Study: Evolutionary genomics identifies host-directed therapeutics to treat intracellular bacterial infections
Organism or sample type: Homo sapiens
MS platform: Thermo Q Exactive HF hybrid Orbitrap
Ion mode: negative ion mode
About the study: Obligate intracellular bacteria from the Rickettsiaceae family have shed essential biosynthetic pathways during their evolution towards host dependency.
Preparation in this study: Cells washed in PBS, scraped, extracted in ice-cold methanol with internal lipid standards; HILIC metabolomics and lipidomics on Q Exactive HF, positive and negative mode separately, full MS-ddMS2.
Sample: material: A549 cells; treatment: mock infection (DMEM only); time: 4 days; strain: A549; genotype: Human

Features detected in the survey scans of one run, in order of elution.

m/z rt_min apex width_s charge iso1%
359.078 2.03 1.2e6 5 1 11
342.088 2.03 1.1e6 7 1 14
316.921 2.03 6.5e5 22 - -
141.868 2.03 1.9e5 5 - -
305.892 2.03 1.8e5 3 - -
101.061 2.03 1.3e5 3 - -
248.894 2.03 1.2e5 15 - -
61.979 2.03 7.5e5 3 - -
401.899 2.03 2.7e5 21 - -
178.834 2.03 1.2e5 20 - -
179.840 2.04 2.7e5 17 - -
91.020 2.04 2.3e5 9 - -
307.889 2.04 1.4e5 3 - -
214.940 2.04 1.4e5 10 - -
201.906 2.04 1.0e5 7 - -
182.046 2.05 3.5e5 8 - -
316.909 2.05 1.4e5 25 - -
155.866 2.05 2.2e5 41 - -
284.838 2.06 2.5e5 27 - -
115.040 2.07 1.2e5 6 - -
198.808 2.08 1.5e5 32 - -
181.837 2.08 2.2e5 16 - -
221.875 2.10 1.1e5 18 - -
417.873 2.10 9.8e4 8 - -
195.953 2.11 1.8e5 12 - -
214.824 2.11 1.3e5 10 - -
332.895 2.11 1.2e5 21 - -
124.891 2.11 1.1e5 15 - -
241.831 2.12 3.1e5 5 - -
241.965 2.12 2.2e5 2 - -
157.863 2.12 1.1e5 12 - -
110.976 2.12 5.3e5 15 - -
90.988 2.13 2.2e5 7 - -
311.857 2.13 1.5e5 19 - -
336.879 2.15 3.7e5 17 - -
244.897 2.15 2.9e5 20 - -
259.878 2.15 2.3e5 9 - -
231.943 2.16 1.3e6 33 - -
240.902 2.16 1.3e6 20 - -
242.899 2.16 5.8e5 30 - -
